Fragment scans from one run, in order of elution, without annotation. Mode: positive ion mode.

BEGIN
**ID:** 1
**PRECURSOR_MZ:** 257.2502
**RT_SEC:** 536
	189.0750 (81)
	188.0749 (407)
	186.0576 (208)
	175.0645 (1000)
	174.0568 (97)
	158.0605 (81)
	147.0702 (401)
	146.0617 (343)
	130.0691 (80)
	93.0583 (55)
END

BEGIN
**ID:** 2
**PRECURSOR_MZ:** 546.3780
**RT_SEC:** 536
	546.3782 (1000)
	544.3666 (136)
	489.3195 (161)
	434.2542 (394)
	377.1953 (155)
	322.1300 (191)
	228.1513 (107)
	225.0815 (129)
	107.0849 (110)
	50.0452 (124)
END

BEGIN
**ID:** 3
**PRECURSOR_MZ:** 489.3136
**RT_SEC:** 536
	489.3150 (1000)
	487.3841 (151)
	448.2923 (116)
	432.2845 (110)
	341.0077 (147)
	339.2976 (114)
	166.0864 (120)
	165.0914 (103)
	165.0556 (116)
	158.0672 (103)
END

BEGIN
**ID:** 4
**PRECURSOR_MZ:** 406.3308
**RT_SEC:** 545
	359.2764 (608)
	266.0675 (492)
	241.2075 (625)
	208.0184 (483)
	184.1169 (550)
	184.0761 (883)
	182.0867 (1000)
	124.9966 (517)
	110.1057 (483)
	105.0701 (508)
END

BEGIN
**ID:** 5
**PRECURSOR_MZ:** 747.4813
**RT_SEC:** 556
	745.4644 (125)
	606.5612 (77)
	605.5483 (135)
	604.5419 (177)
	603.5377 (380)
	386.2384 (215)
	385.2362 (1000)
	185.0781 (95)
	184.0755 (547)
	111.1253 (72)
END

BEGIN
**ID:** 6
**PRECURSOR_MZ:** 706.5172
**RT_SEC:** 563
	704.4462 (238)
	565.5212 (368)
	564.5060 (244)
	563.5035 (270)
	233.1802 (249)
	204.1527 (228)
	184.0749 (1000)
	175.1333 (609)
	137.1118 (236)
	117.0927 (303)
END

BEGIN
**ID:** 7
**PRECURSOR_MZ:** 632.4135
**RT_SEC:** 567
	632.4141 (1000)
	630.3968 (246)
	572.3911 (313)
	460.2589 (195)
	308.1577 (151)
	290.1341 (185)
	266.1379 (146)
	264.2692 (229)
	253.1512 (222)
	209.0907 (208)
END

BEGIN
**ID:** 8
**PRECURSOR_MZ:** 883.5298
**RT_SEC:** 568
	883.5321 (1000)
	620.2904 (179)
	550.4869 (93)
	549.4922 (88)
	528.3033 (103)
	480.5519 (101)
	417.1864 (84)
	305.9830 (128)
	159.1457 (86)
	140.0760 (97)
END

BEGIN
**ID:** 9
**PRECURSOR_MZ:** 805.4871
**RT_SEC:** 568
	805.4761 (174)
	732.4158 (126)
	675.3525 (98)
	563.2374 (122)
	528.2982 (185)
	527.3046 (132)
	471.2353 (229)
	415.1809 (310)
	184.0739 (1000)
	125.0008 (174)
END

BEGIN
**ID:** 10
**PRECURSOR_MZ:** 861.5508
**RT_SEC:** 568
	675.6228 (257)
	603.5324 (302)
	563.2282 (534)
	527.2994 (802)
	472.2433 (572)
	471.2355 (613)
	433.1711 (232)
	417.1797 (214)
	415.1743 (1000)
	184.0759 (327)
END

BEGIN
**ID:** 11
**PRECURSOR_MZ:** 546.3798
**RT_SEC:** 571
	546.3741 (1000)
	490.3096 (213)
	264.2677 (219)
	243.0957 (255)
	236.1098 (160)
	185.0795 (240)
	183.0668 (666)
	165.0565 (313)
	139.0757 (206)
	137.0623 (164)
END

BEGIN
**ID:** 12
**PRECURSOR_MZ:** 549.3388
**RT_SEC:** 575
	549.3412 (249)
	546.3820 (315)
	534.5137 (189)
	489.3252 (294)
	377.1908 (287)
	293.1745 (357)
	282.2787 (181)
	264.2701 (1000)
	252.2690 (192)
	183.0670 (279)
END

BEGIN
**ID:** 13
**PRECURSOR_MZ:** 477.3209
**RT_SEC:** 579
	477.3210 (1000)
	475.2814 (147)
	474.3377 (160)
	366.1970 (175)
	365.1940 (399)
	257.1490 (162)
	235.0603 (169)
	208.1962 (151)
	153.0554 (423)
	125.0588 (169)
END

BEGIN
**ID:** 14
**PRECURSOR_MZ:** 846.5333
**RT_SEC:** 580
	846.5311 (1000)
	844.6267 (135)
	844.5204 (175)
	843.6121 (113)
	843.5383 (264)
	828.6942 (149)
	807.9838 (141)
	786.5184 (159)
	661.6136 (167)
	184.0755 (381)
END

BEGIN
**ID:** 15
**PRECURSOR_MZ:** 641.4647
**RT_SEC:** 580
	478.3226 (312)
	477.3193 (806)
	298.1651 (468)
	281.1529 (472)
	280.1573 (1000)
	278.1375 (302)
	264.2665 (261)
	262.1450 (273)
	234.1506 (307)
	216.1388 (324)
END

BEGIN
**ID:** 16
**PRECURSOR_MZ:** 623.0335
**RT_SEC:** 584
	623.0318 (500)
	605.6075 (208)
	558.0187 (229)
	540.0061 (467)
	477.9889 (292)
	475.9952 (174)
	415.9816 (211)
	280.1526 (207)
	265.2721 (215)
	264.2703 (1000)
END

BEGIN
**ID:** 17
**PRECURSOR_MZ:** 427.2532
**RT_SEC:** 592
	427.2516 (377)
	229.0042 (1000)
	214.9877 (695)
	213.0065 (603)
	211.9927 (383)
	210.9889 (487)
	194.9971 (762)
	179.0009 (767)
	165.9863 (392)
	164.9863 (401)
END

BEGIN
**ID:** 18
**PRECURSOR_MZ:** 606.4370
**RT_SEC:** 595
	606.4315 (598)
	494.3102 (319)
	364.1793 (340)
	336.1812 (750)
	322.1634 (702)
	276.1622 (1000)
	264.2707 (305)
	258.1499 (824)
	235.1348 (287)
	217.1255 (351)
END

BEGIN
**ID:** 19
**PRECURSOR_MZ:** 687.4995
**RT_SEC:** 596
	687.5033 (1000)
	685.4365 (165)
	549.4923 (102)
	388.3421 (107)
	336.2086 (96)
	286.1775 (103)
	227.2021 (224)
	153.0567 (99)
	89.0598 (148)
	88.0515 (95)
END

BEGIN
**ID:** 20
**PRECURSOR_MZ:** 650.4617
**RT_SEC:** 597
	650.4700 (807)
	648.4207 (359)
	647.4188 (669)
	633.6372 (302)
	632.6367 (298)
	631.6150 (330)
	265.2711 (265)
	264.2721 (1000)
	252.2669 (289)
	206.1365 (253)
END

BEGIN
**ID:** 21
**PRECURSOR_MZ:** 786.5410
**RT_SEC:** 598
	786.5358 (474)
	784.5676 (371)
	783.5762 (306)
	782.5706 (334)
	302.2109 (261)
	233.1846 (205)
	215.1466 (278)
	186.1237 (511)
	184.0759 (1000)
	175.1332 (256)
END

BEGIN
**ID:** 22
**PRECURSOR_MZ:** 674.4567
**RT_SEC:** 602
	674.4614 (1000)
	338.3434 (230)
	305.1324 (211)
	264.2681 (200)
	221.2205 (262)
	200.1654 (710)
	156.1403 (879)
	142.1233 (253)
	138.1300 (378)
	100.0786 (211)
END

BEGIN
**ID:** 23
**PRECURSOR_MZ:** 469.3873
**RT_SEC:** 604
	469.3882 (1000)
	417.3711 (71)
	396.2753 (78)
	328.2519 (85)
	266.2948 (60)
	199.1556 (72)
	175.0527 (63)
	167.0741 (60)
	166.0889 (61)
	113.0975 (71)
END

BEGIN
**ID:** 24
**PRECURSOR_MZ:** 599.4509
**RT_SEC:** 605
	599.4523 (1000)
	563.2190 (65)
	334.2940 (53)
	298.1986 (53)
	280.2896 (53)
	275.0923 (54)
	259.1647 (67)
	228.2060 (63)
	164.0865 (53)
	163.1203 (69)
END

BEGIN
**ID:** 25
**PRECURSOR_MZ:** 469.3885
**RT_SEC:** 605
	469.3878 (1000)
	414.2137 (34)
	368.3804 (42)
	289.1951 (36)
	278.9368 (34)
	255.1450 (35)
	245.0948 (34)
	205.9966 (36)
	141.0875 (32)
	84.0558 (38)
END

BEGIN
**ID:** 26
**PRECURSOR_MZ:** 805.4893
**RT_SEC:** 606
	676.3544 (195)
	675.3547 (271)
	581.2422 (217)
	563.2302 (244)
	528.3000 (508)
	527.3012 (917)
	472.2436 (321)
	471.2396 (743)
	416.1780 (341)
	415.1762 (1000)
END

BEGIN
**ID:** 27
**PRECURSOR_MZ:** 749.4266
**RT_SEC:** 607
	605.5541 (310)
	528.3044 (271)
	527.3021 (733)
	472.2386 (336)
	471.2374 (360)
	416.1790 (338)
	415.1750 (1000)
	334.1629 (360)
	306.1735 (224)
	184.0781 (231)
END

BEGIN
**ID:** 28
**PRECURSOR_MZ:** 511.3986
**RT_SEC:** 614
	511.4001 (1000)
	307.1096 (88)
	282.2740 (126)
	247.1807 (81)
	242.2396 (85)
	227.1281 (176)
	209.1868 (81)
	151.0610 (85)
	139.1366 (82)
	123.1146 (93)
END

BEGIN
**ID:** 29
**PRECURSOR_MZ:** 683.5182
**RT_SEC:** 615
	628.4550 (152)
	364.2135 (238)
	309.1548 (338)
	308.1508 (1000)
	306.1342 (194)
	290.1376 (316)
	288.1286 (188)
	269.1045 (150)
	262.1440 (392)
	87.0459 (169)
END

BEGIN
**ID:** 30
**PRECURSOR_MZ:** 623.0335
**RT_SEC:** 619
	623.0361 (544)
	621.4507 (303)
	540.0657 (269)
	540.0102 (1000)
	509.3276 (305)
	457.9813 (300)
	455.1980 (300)
	282.2821 (408)
	265.2767 (280)
	264.2691 (892)
END

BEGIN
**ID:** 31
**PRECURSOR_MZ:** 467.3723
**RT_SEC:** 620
	467.3720 (1000)
	465.3496 (117)
	452.4938 (128)
	425.3687 (98)
	413.3077 (99)
	404.3169 (105)
	308.2188 (136)
	229.2003 (132)
	194.1215 (99)
	82.9314 (122)
END

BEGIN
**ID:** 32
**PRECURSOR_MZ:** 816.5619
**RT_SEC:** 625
	816.5615 (658)
	814.5577 (283)
	635.6188 (222)
	634.6030 (238)
	616.5996 (259)
	604.6046 (218)
	265.2746 (171)
	264.2706 (579)
	185.0805 (316)
	184.0751 (1000)
END

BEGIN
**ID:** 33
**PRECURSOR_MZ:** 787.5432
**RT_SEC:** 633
	787.5472 (1000)
	785.5950 (247)
	785.5065 (344)
	728.5311 (264)
	727.5190 (276)
	689.6500 (197)
	559.5164 (195)
	264.2752 (271)
	203.1333 (216)
	184.0739 (860)
END

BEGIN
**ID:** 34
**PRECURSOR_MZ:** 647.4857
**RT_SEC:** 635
	647.4861 (959)
	645.4685 (1000)
	609.3163 (155)
	391.2383 (141)
	337.2298 (165)
	337.1933 (135)
	265.2740 (174)
	264.2690 (659)
	262.2543 (179)
	221.2267 (190)
END

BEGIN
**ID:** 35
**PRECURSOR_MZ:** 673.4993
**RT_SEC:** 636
	673.5037 (1000)
	671.6010 (205)
	671.4931 (740)
	391.2475 (159)
	335.2168 (262)
	264.2710 (191)
	219.1502 (155)
	177.1393 (168)
	120.0899 (281)
	119.0886 (210)
END

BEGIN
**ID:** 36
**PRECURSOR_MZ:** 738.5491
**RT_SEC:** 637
	738.5490 (1000)
	736.5086 (68)
	735.4555 (96)
	642.5068 (42)
	440.3597 (41)
	256.1967 (41)
	185.0737 (46)
	184.0750 (246)
	164.0090 (49)
	124.9966 (47)
END

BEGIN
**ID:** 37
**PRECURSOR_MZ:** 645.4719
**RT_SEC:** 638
	645.4688 (1000)
	549.5009 (198)
	419.0251 (172)
	336.2699 (150)
	333.2027 (180)
	323.2038 (146)
	282.2788 (242)
	264.2703 (323)
	262.2555 (218)
	117.0937 (146)
END

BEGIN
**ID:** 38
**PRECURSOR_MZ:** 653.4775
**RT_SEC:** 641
	653.4741 (1000)
	651.5228 (185)
	331.2257 (156)
	300.2888 (130)
	284.2869 (132)
	280.2625 (130)
	265.2731 (179)
	264.2711 (490)
	177.1257 (128)
	93.0734 (144)
END

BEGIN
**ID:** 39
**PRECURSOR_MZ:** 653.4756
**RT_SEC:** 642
	653.4802 (1000)
	651.5235 (209)
	632.6316 (221)
	285.1254 (147)
	283.2794 (145)
	282.2785 (188)
	265.2719 (172)
	264.2702 (591)
	245.1878 (161)
	95.0883 (153)
END

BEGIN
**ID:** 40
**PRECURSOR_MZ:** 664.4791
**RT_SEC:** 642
	664.4764 (1000)
	662.4689 (488)
	552.3521 (708)
	440.2235 (326)
	339.3004 (228)
	282.2771 (353)
	265.2701 (274)
	264.2690 (956)
	252.2733 (458)
	232.1284 (225)
END

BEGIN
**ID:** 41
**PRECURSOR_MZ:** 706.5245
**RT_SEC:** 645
	706.5311 (919)
	666.1373 (206)
	645.4860 (248)
	606.5663 (218)
	605.5456 (257)
	594.4095 (313)
	438.3088 (197)
	227.2046 (263)
	185.0812 (275)
	184.0754 (1000)
END

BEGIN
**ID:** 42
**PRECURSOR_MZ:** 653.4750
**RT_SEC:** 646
	653.4743 (1000)
	651.5195 (431)
	373.2378 (149)
	368.9909 (113)
	336.8428 (136)
	332.2979 (124)
	317.2085 (145)
	282.2815 (198)
	264.2710 (454)
	142.1662 (117)
END

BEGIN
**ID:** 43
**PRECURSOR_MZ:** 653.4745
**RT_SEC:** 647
	653.4756 (1000)
	651.5190 (517)
	651.4337 (98)
	650.5083 (223)
	317.2127 (243)
	282.2815 (258)
	271.1623 (114)
	268.3025 (98)
	265.2642 (137)
	264.2704 (441)
END

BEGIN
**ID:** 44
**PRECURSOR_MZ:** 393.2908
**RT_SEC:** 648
	393.2865 (1000)
	361.1507 (126)
	359.1777 (118)
	305.3142 (126)
	279.0786 (142)
	245.0971 (108)
	183.0930 (138)
	149.0242 (168)
	134.0994 (110)
	54.0645 (118)
END

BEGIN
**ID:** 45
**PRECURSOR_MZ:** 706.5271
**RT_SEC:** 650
	706.5267 (1000)
	704.5829 (178)
	651.5140 (157)
	594.3986 (412)
	548.3953 (160)
	482.2756 (340)
	352.1393 (229)
	306.1365 (168)
	185.0795 (180)
	184.0751 (673)
END

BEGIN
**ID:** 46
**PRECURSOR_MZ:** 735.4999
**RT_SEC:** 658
	735.5022 (954)
	733.4807 (307)
	732.5216 (173)
	623.3712 (125)
	620.5361 (124)
	616.5532 (105)
	239.0925 (200)
	237.0776 (112)
	185.0765 (144)
	184.0748 (1000)
END

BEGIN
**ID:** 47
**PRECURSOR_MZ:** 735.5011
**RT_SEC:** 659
	735.4993 (885)
	733.4853 (221)
	675.4860 (145)
	617.5040 (91)
	592.5350 (109)
	257.1090 (115)
	239.0925 (271)
	194.0899 (98)
	193.0835 (156)
	184.0744 (1000)
END

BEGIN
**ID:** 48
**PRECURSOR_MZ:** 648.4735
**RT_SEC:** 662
	632.6342 (126)
	535.3245 (193)
	282.2794 (187)
	280.2659 (197)
	264.2695 (1000)
	252.2719 (143)
	229.0718 (308)
	211.0636 (199)
	193.0503 (147)
	165.0591 (123)
END

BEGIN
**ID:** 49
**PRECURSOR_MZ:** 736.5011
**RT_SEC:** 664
	736.4994 (458)
	733.5412 (163)
	733.4844 (321)
	699.4163 (230)
	308.1486 (202)
	240.1041 (211)
	239.0920 (724)
	221.0800 (230)
	184.1062 (188)
	184.0757 (1000)
END

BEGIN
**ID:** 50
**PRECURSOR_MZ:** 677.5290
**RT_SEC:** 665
	677.5282 (292)
	675.5176 (1000)
	674.6555 (180)
	674.5141 (271)
	621.3621 (212)
	605.3751 (177)
	566.3136 (217)
	565.3033 (222)
	264.2708 (245)
	109.1039 (172)
END

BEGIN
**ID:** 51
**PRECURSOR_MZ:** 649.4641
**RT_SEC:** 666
	649.4642 (1000)
	647.4468 (449)
	537.3403 (237)
	365.1951 (82)
	283.2814 (85)
	265.2723 (155)
	264.2704 (459)
	213.0776 (154)
	195.0703 (94)
	167.0716 (91)
END

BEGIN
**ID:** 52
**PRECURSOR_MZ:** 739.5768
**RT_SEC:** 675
	735.4402 (130)
	682.5009 (154)
	364.3417 (119)
	326.1570 (114)
	308.1468 (1000)
	307.1365 (114)
	290.1380 (111)
	289.2444 (137)
	288.1187 (150)
	251.0921 (117)
END

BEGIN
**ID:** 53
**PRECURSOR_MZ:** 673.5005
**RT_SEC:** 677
	673.5015 (1000)
	671.5499 (153)
	671.5014 (223)
	616.4977 (196)
	575.4182 (142)
	341.3100 (192)
	336.2378 (163)
	268.1895 (138)
	226.0903 (142)
	203.1349 (142)
END

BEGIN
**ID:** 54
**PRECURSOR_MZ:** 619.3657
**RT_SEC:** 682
	619.3632 (1000)
	540.0090 (288)
	477.9811 (205)
	455.9909 (298)
	434.8700 (229)
	364.3234 (222)
	352.9363 (232)
	329.9603 (202)
	264.2669 (212)
	262.2545 (411)
END

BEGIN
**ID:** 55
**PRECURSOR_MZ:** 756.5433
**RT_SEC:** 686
	756.5401 (741)
	754.5752 (189)
	641.5179 (198)
	630.4897 (225)
	573.4779 (209)
	551.5024 (205)
	184.0767 (1000)
	164.0108 (236)
	146.9869 (202)
	86.0983 (170)
END

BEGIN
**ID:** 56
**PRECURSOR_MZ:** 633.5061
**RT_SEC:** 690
	633.5085 (376)
	631.4874 (1000)
	631.4022 (179)
	630.4818 (667)
	630.3809 (394)
	318.2105 (142)
	264.2734 (177)
	249.1602 (165)
	227.1314 (148)
	159.1360 (148)
END

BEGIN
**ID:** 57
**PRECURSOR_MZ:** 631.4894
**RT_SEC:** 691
	631.4890 (611)
	629.5679 (121)
	629.4774 (669)
	629.3704 (1000)
	440.3598 (96)
	318.2125 (131)
	317.2108 (300)
	259.2091 (83)
	165.1652 (83)
	101.1004 (85)
END

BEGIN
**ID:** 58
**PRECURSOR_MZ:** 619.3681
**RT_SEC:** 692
	619.3683 (1000)
	617.5239 (246)
	617.4553 (325)
	558.0129 (347)
	540.0109 (422)
	471.3081 (276)
	325.2691 (261)
	265.2737 (291)
	264.2675 (534)
	262.2477 (410)
END

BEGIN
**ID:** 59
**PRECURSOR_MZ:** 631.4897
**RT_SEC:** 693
	631.4894 (762)
	629.4756 (1000)
	629.3803 (872)
	373.2369 (187)
	369.3542 (216)
	317.2087 (271)
	280.2589 (141)
	239.1708 (172)
	123.1145 (137)
	104.1023 (143)
END

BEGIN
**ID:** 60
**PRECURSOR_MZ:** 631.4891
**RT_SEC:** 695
	631.4896 (1000)
	629.5878 (79)
	629.4733 (323)
	629.3710 (178)
	562.5151 (84)
	521.3377 (79)
	373.2341 (97)
	335.2754 (79)
	319.2319 (90)
	277.2125 (222)
END

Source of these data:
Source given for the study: Homo sapiens
Acquired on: maXis
Preparation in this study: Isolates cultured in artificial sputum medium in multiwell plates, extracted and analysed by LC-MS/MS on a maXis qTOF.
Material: culture
Medium: artificial sputum medium
Dataset: CF Strains ASM Media
Repository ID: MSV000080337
